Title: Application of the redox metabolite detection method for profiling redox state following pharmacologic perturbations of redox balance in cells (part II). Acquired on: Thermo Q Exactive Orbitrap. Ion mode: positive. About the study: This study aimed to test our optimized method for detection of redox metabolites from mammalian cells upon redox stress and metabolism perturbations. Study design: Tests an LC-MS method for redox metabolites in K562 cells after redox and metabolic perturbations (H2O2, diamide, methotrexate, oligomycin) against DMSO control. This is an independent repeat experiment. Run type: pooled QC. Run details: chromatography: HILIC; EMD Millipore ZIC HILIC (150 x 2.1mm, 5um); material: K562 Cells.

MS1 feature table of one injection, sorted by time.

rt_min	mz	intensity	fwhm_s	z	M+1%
14.19	70.065	8.1e5	22	-	-
14.19	175.181	7.0e5	17	-	-
14.19	219.108	6.8e5	22	-	-
14.19	175.104	4.5e5	19	3	47
14.19	561.288	3.0e5	22	-	-
14.19	368.195	2.5e5	30	-	-
14.19	871.561	2.3e5	15	-	-
14.19	73.063	1.1e5	9	-	-
14.19	115.086	1.1e5	17	-	-
14.19	610.182	1.0e5	83	-	-
14.19	326.158	7.9e4	15	-	-
14.22	175.128	8.6e5	24	-	-
14.22	175.057	5.0e5	9	-	-
14.22	524.345	4.6e5	19	-	-
14.22	187.126	2.2e5	284	-	-
14.22	114.102	2.2e5	22	-	-
14.22	373.188	1.9e5	24	-	-
14.22	325.142	1.3e5	33	-	-
14.22	742.417	8.8e4	9	-	-
14.22	102.055	7.3e4	26	-	-
14.26	387.210	5.7e5	33	-	-
14.26	710.219	3.2e5	11	-	-
14.26	175.101	3.0e5	9	-	-
14.26	387.176	2.8e5	26	-	-
14.26	621.191	2.6e5	9	-	-
14.26	238.114	1.9e5	39	-	-
14.26	371.200	1.8e5	22	-	-
14.26	795.426	1.7e5	17	-	-
14.26	359.238	1.6e5	19	-	-
14.26	178.126	1.1e5	19	-	-
14.26	231.076	1.0e5	22	-	-
14.26	183.078	9.9e4	278	-	-
14.26	184.124	9.8e4	9	-	-
14.26	113.107	9.2e4	74	-	-
14.26	839.389	8.5e4	11	-	-
14.26	122.096	8.2e4	107	-	-
14.26	139.075	5.1e4	9	-	-
14.26	102.091	4.8e4	9	-	-
14.29	393.193	5.6e5	33	-	-
14.29	175.134	3.8e5	19	-	-
14.29	643.300	2.8e5	24	-	-
14.29	102.128	2.1e5	57	-	-
14.29	828.087	1.5e5	11	-	-
14.29	175.096	1.4e5	9	-	-
14.29	199.169	1.3e5	273	-	-
14.29	779.514	1.2e5	9	-	-
14.29	589.287	7.5e4	13	-	-
14.33	175.181	2.7e5	20	-	-
14.33	710.362	1.9e5	15	-	-
14.33	409.158	1.7e5	17	-	-
14.33	339.344	1.1e5	103	-	-
14.33	421.334	1.1e5	26	-	-
14.33	235.047	1.0e5	17	-	-
14.33	313.175	9.7e4	265	-	-
14.33	73.063	8.8e4	11	-	-
14.33	537.164	7.6e4	11	-	-
14.37	219.082	8.3e5	43	-	-
14.37	491.171	2.0e5	17	-	-
14.37	203.223	1.8e5	153	-	-
14.37	213.066	1.7e5	33	-	-
14.37	415.176	1.5e5	20	-	-
14.37	234.185	1.2e5	267	-	-
14.37	414.005	1.0e5	271	-	-
14.37	102.013	7.4e4	22	-	-
14.37	374.062	6.1e4	66	-	-
14.37	513.152	6.0e4	13	-	-
14.40	621.443	1.8e5	33	-	-
14.40	119.089	1.6e5	508	-	-
14.40	779.606	1.5e5	11	-	-
14.40	226.180	1.4e5	230	-	-
14.40	241.154	1.2e5	271	-	-
14.40	241.064	1.0e5	20	-	-
14.40	311.042	6.6e4	26	-	-
14.40	317.047	5.9e4	22	-	-
14.40	219.189	5.8e4	11	-	-
14.44	317.059	2.8e5	22	-	-
14.44	240.142	1.2e5	271	-	-
14.44	313.075	8.6e4	28	-	-
14.44	253.058	8.3e4	15	-	-
14.44	172.152	7.6e4	269	-	-
14.44	276.074	7.4e4	17	-	-
14.44	220.086	5.7e4	11	-	-
14.44	295.065	4.9e4	9	-	-
14.48	714.809	1.7e5	17	-	-
14.48	339.041	9.3e4	22	-	-
14.48	319.029	4.9e4	11	-	-
14.51	171.138	1.4e5	278	-	-
14.51	828.254	1.1e5	13	-	-
14.51	333.024	1.1e5	17	-	-
14.51	259.075	8.8e4	20	-	-
14.51	147.162	7.4e4	276	-	-
14.51	325.046	6.9e4	11	-	-
14.51	341.002	6.8e4	74	-	-
14.51	237.080	6.7e4	20	-	-
14.51	155.106	6.4e4	263	-	-
14.51	198.097	6.1e4	50	-	-
14.51	684.200	5.3e4	11	-	-
14.51	355.005	5.0e4	20	-	-
14.51	175.135	4.7e4	13	-	-
14.55	714.640	1.2e5	9	-	-
14.55	252.997	1.1e5	276	-	-
14.55	330.008	1.1e5	153	-	-
14.55	220.133	7.4e4	127	-	-
14.55	537.165	7.3e4	260	-	-
14.55	125.090	5.8e4	153	-	-
14.55	159.168	4.6e4	20	-	-
14.58	252.163	1.4e5	26	-	-
14.58	251.185	6.4e4	256	-	-
14.58	148.060	5.7e4	105	-	-
14.58	710.506	5.0e4	13	-	-
14.62	175.127	3.1e5	11	-	-
14.62	239.148	1.0e5	232	-	-
14.62	177.957	7.3e4	177	-	-
14.62	147.076	5.7e4	90	-	-
14.62	213.159	5.6e4	37	-	-
14.62	362.984	5.5e4	81	-	-
14.62	538.162	5.5e4	26	-	-
14.62	828.423	4.8e4	26	-	-
14.62	383.217	4.7e4	66	-	-
14.62	484.975	4.7e4	26	-	-
14.66	621.693	1.1e5	9	-	-
14.66	828.088	8.3e4	22	-	-
14.66	214.099	7.1e4	201	-	-
14.66	136.931	5.5e4	134	-	-
14.66	158.913	5.2e4	164	-	-
14.66	200.184	5.1e4	11	-	-
14.66	357.282	4.7e4	20	-	-
14.69	244.190	8.6e4	254	-	-
14.69	384.966	4.6e4	59	-	-
14.73	448.363	5.4e4	52	-	-
14.73	174.992	5.1e4	88	-	-
14.77	714.642	1.3e5	15	-	-
14.77	714.559	1.3e5	15	3	68
14.80	142.948	4.2e5	245	-	-
14.80	82.014	6.8e4	245	-	-
14.80	174.128	5.4e4	66	-	-
14.84	191.164	1.1e5	278	-	-
14.91	383.399	1.4e5	122	-	-
14.91	172.116	1.3e5	267	-	-
14.91	237.196	1.2e5	265	-	-
14.91	175.112	1.1e5	11	-	-
14.91	262.906	1.0e5	127	-	-
14.91	139.018	7.2e4	70	-	-
14.91	139.050	6.5e4	94	-	-
14.91	172.169	5.9e4	256	-	-
14.91	212.084	5.8e4	20	-	-
14.91	285.199	5.7e4	42	-	-
14.91	184.181	5.7e4	221	-	-
14.91	212.105	5.2e4	15	-	-
14.91	146.159	5.0e4	24	-	-
14.95	212.086	4.7e4	13	-	-
14.99	710.506	5.0e4	18	-	-
15.10	714.725	1.3e5	11	-	-
15.10	621.192	1.2e5	11	-	-
15.10	238.898	6.9e4	237	-	-
15.10	159.168	5.3e4	24	-	-
15.10	284.888	4.9e4	72	-	-
15.10	180.086	4.8e4	61	-	-
15.13	714.475	8.9e4	13	-	-
15.13	151.096	8.6e4	282	-	-
15.17	828.255	5.4e4	39	-	-
15.17	684.201	4.9e4	22	-	-
15.17	290.268	4.9e4	250	-	-
15.20	828.087	6.6e4	20	-	-
15.24	198.905	9.5e4	239	-	-
15.24	176.923	5.9e4	191	-	-
15.24	260.879	5.1e4	68	-	-
15.28	217.950	1.1e5	199	-	-
15.31	201.972	4.9e4	142	-	-
15.31	447.346	4.8e4	13	-	-
15.31	357.282	4.7e4	22	-	-
15.39	291.639	5.3e4	50	-	-
15.50	151.112	7.5e4	269	-	-
15.50	212.084	6.5e4	28	-	-
15.50	141.091	5.5e4	245	-	-
15.50	464.372	5.3e4	68	-	-
15.53	828.088	6.5e4	33	-	-
15.53	172.133	5.7e4	247	-	-
15.57	203.006	8.3e4	158	-	-
15.57	143.107	6.2e4	225	-	-
15.57	171.100	4.8e4	15	-	-
15.61	430.000	1.7e5	22	-	-
15.64	218.984	1.1e5	169	-	-
15.64	714.557	6.0e4	9	-	-
15.75	152.047	7.2e5	513	-	-
15.75	621.317	1.2e5	35	-	-
15.75	428.275	6.8e4	125	-	-
15.75	220.925	5.8e4	156	-	-
15.79	284.196	3.0e5	256	-	-
15.79	367.005	7.4e4	26	-	-
15.79	212.084	5.7e4	85	-	-
15.79	146.159	4.7e4	96	-	-
15.83	358.233	4.8e4	59	-	-
15.86	163.133	1.6e5	278	-	-
15.86	120.102	5.8e4	140	-	-
15.90	123.040	1.5e5	295	-	-
15.90	239.932	6.7e4	166	-	-
15.90	154.086	6.5e4	243	-	-
16.01	827.921	6.4e4	11	-	-
16.08	219.174	1.3e5	521	-	-
